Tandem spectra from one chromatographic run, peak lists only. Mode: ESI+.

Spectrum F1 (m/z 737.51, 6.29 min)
128.96|0.19
148.00|0.26
193.09|0.20
219.32|0.12
226.95|0.17
264.94|0.19
276.92|0.05
315.11|0.18
331.72|0.24
351.21|0.10
393.85|0.09
401.86|0.06
415.14|0.19
427.99|0.16
468.84|0.11
470.33|0.16
476.77|0.15
492.77|0.17
495.28|0.12
508.79|0.15
517.69|0.06
520.27|0.12
535.06|0.18
556.94|0.15
560.77|0.11
577.73|0.15
618.97|0.17
631.16|0.18
647.66|0.08
652.71|0.07
678.75|0.14
693.74|0.09
696.71|0.18
735.42|0.20
735.55|0.16
737.50|1.00

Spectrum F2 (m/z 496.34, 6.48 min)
53.02|0.11
54.20|0.07
56.07|0.08
56.22|0.09
81.21|0.09
81.60|0.08
88.52|0.13
98.98|0.08
99.00|0.07
104.09|0.08
104.11|0.43
118.74|0.08
125.00|0.23
125.25|0.08
135.08|0.09
154.09|0.09
158.96|0.07
163.01|0.08
166.06|0.17
169.10|0.08
183.77|0.08
184.07|1.00
185.08|0.24
186.07|0.09
191.07|0.08
258.11|0.07
313.27|0.19
314.28|0.09
354.86|0.07
365.34|0.08
376.85|0.08
379.51|0.09
411.83|0.08
425.15|0.09
478.32|0.08
478.35|0.09

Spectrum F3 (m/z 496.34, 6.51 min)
68.04|0.09
69.91|0.09
78.08|0.16
98.11|0.08
102.92|0.10
103.87|0.09
104.11|0.24
105.94|0.07
109.07|0.14
113.13|0.08
124.99|0.09
125.01|0.26
127.07|0.10
159.11|0.10
166.05|0.11
179.53|0.07
183.60|0.07
184.07|1.00
184.34|0.06
184.52|0.06
185.07|0.07
186.42|0.08
226.94|0.07
257.05|0.11
259.26|0.11
296.11|0.06
300.84|0.06
306.83|0.14
313.26|0.17
314.27|0.11
325.20|0.11
368.90|0.06
413.88|0.15
444.84|0.07
479.35|0.07
496.33|0.07

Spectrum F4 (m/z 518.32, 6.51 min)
52.51|0.25
80.49|0.05
104.10|0.37
123.12|0.23
127.01|0.23
158.98|0.10
174.85|0.23
243.12|0.23
246.08|0.30
250.97|0.29
257.25|0.38
261.14|0.35
275.83|0.18
282.13|0.31
296.93|0.27
313.29|0.20
318.87|0.29
333.16|0.12
342.97|0.21
357.78|0.30
358.80|0.27
368.85|0.05
391.19|0.16
398.98|0.14
408.83|0.21
420.79|0.43
429.29|0.24
433.19|0.18
433.94|0.25
438.11|0.16
440.20|0.19
453.94|0.32
458.36|0.18
459.25|1.00
461.34|0.13
518.31|0.21

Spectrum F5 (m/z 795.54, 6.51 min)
175.16|0.41
192.68|0.15
249.34|0.03
253.58|0.12
271.15|0.17
366.30|0.17
384.95|0.12
452.82|0.28
473.16|0.10
510.32|0.25
535.38|0.12
537.50|0.16
542.76|0.21
562.76|0.04
570.71|0.16
584.76|0.20
617.00|0.18
623.78|0.19
650.76|0.11
652.18|0.05
665.18|0.20
682.03|0.20
696.38|0.23
696.68|0.10
705.66|0.24
719.37|0.14
742.08|0.15
777.57|0.15
789.23|0.20
791.52|0.13
792.59|0.11
793.85|0.12
795.20|0.25
795.55|1.00

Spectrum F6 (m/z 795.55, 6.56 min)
135.10|0.15
138.07|0.24
237.11|0.11
292.28|0.15
300.28|0.13
319.21|0.13
320.89|0.12
332.95|0.10
355.20|0.28
367.80|0.18
368.93|0.14
373.21|0.15
385.21|0.15
392.16|0.17
460.85|0.08
461.36|0.12
478.75|0.11
511.81|0.09
513.28|0.10
524.78|0.13
537.48|0.09
539.27|0.22
541.69|0.13
552.07|0.16
580.75|0.14
606.66|0.17
617.73|0.11
631.24|0.16
644.73|0.22
656.71|0.14
662.67|0.16
666.73|0.09
742.15|0.16
776.93|0.14
780.50|0.12
795.56|1.00

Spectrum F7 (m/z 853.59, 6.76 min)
106.94|0.17
111.04|0.21
173.09|0.17
197.12|0.21
203.06|0.18
260.89|0.15
319.93|0.15
370.87|0.27
411.96|0.18
551.30|0.32
564.76|0.17
567.77|0.18
577.47|0.24
580.72|0.18
603.22|0.18
611.22|0.22
622.69|0.14
632.74|0.18
634.72|0.15
636.14|0.22
645.10|0.18
651.21|0.20
655.26|0.17
657.69|0.21
662.18|0.19
664.75|0.15
712.37|0.22
716.35|0.18
724.70|0.17
727.69|0.18
727.93|0.15
807.98|0.18
809.97|0.16
816.56|0.18
853.58|1.00
853.74|0.29

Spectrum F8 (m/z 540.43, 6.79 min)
90.02|0.15
101.02|0.14
102.09|0.12
119.61|0.18
123.12|0.12
124.12|0.09
129.11|0.11
135.01|0.13
150.97|0.11
154.93|0.09
164.62|0.09
194.96|0.12
207.82|0.10
209.09|0.12
220.93|0.11
242.93|0.15
251.12|0.09
261.07|0.09
282.27|0.11
283.26|0.44
284.28|0.13
299.87|0.13
311.13|0.15
312.46|0.11
321.96|0.14
330.86|0.15
340.32|1.00
341.13|0.10
341.32|0.24
366.32|0.11
366.35|0.11
377.87|0.10
377.90|0.11
424.48|0.19
425.23|0.12
538.37|0.09

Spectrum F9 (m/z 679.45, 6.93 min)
58.63|0.29
124.77|0.09
135.36|0.04
224.07|0.20
263.15|0.27
268.96|0.28
282.14|0.27
317.20|0.29
327.22|0.35
328.31|0.15
335.24|0.32
361.23|0.32
365.17|0.25
365.32|0.21
373.24|0.26
393.16|0.35
437.26|0.31
439.29|0.33
440.15|0.21
465.83|0.24
490.94|0.43
537.48|0.25
552.32|0.28
595.89|0.32
615.41|0.46
623.96|0.33
649.13|0.34
662.74|0.18
664.74|0.39
677.39|0.32
677.48|0.25
679.45|1.00
679.58|0.32

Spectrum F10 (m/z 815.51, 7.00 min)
125.00|0.32
135.00|0.26
158.96|0.31
183.07|0.32
218.14|0.30
256.06|0.28
291.24|0.16
326.21|0.25
347.26|0.13
349.20|0.27
364.18|0.34
409.24|0.17
419.23|0.17
420.23|0.29
456.35|0.23
482.80|0.34
531.74|0.17
537.48|0.23
540.79|0.18
572.27|0.23
683.29|0.26
708.95|0.25
716.29|0.25
727.10|0.23
727.65|0.29
729.41|0.23
730.43|0.19
743.01|0.25
758.66|0.20
795.57|0.27
799.40|0.14
812.48|0.15
813.17|0.29
815.52|1.00
815.60|0.24
815.85|0.25

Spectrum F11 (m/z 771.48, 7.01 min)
152.55|0.25
155.07|0.22
193.15|0.14
200.95|0.22
261.15|0.14
329.86|0.18
353.19|0.26
360.91|0.32
362.98|0.31
377.23|0.14
391.12|0.20
392.20|0.21
406.86|0.19
419.31|0.18
422.83|0.28
423.30|0.15
425.88|0.14
432.17|0.24
447.78|0.35
470.55|0.25
472.10|0.15
486.36|0.21
494.82|0.32
496.81|0.16
500.79|0.19
524.36|0.16
531.39|0.16
540.10|0.18
574.77|0.24
650.60|0.15
717.04|0.19
736.90|0.29
737.43|0.25
769.67|0.16
771.48|1.00
771.58|0.26

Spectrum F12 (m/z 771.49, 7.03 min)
106.74|0.15
184.13|0.15
205.08|0.19
226.95|0.18
289.13|0.16
303.15|0.23
362.92|0.36
386.87|0.26
393.11|0.21
448.92|0.21
479.23|0.25
487.33|0.26
491.27|0.25
511.17|0.16
525.01|0.17
528.22|0.16
532.78|0.18
542.80|0.19
557.32|0.17
565.39|0.18
566.77|0.16
569.10|0.19
590.76|0.23
608.77|0.29
611.51|0.16
658.39|0.21
663.42|0.18
683.53|0.20
685.37|0.16
685.41|0.18
685.54|0.17
715.39|0.23
768.63|0.18
769.01|0.22
769.67|0.22
771.48|1.00

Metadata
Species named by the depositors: Actinomyces
MS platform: maXis
Project: ICBG Stuffs Upload
Keywords: proteomics
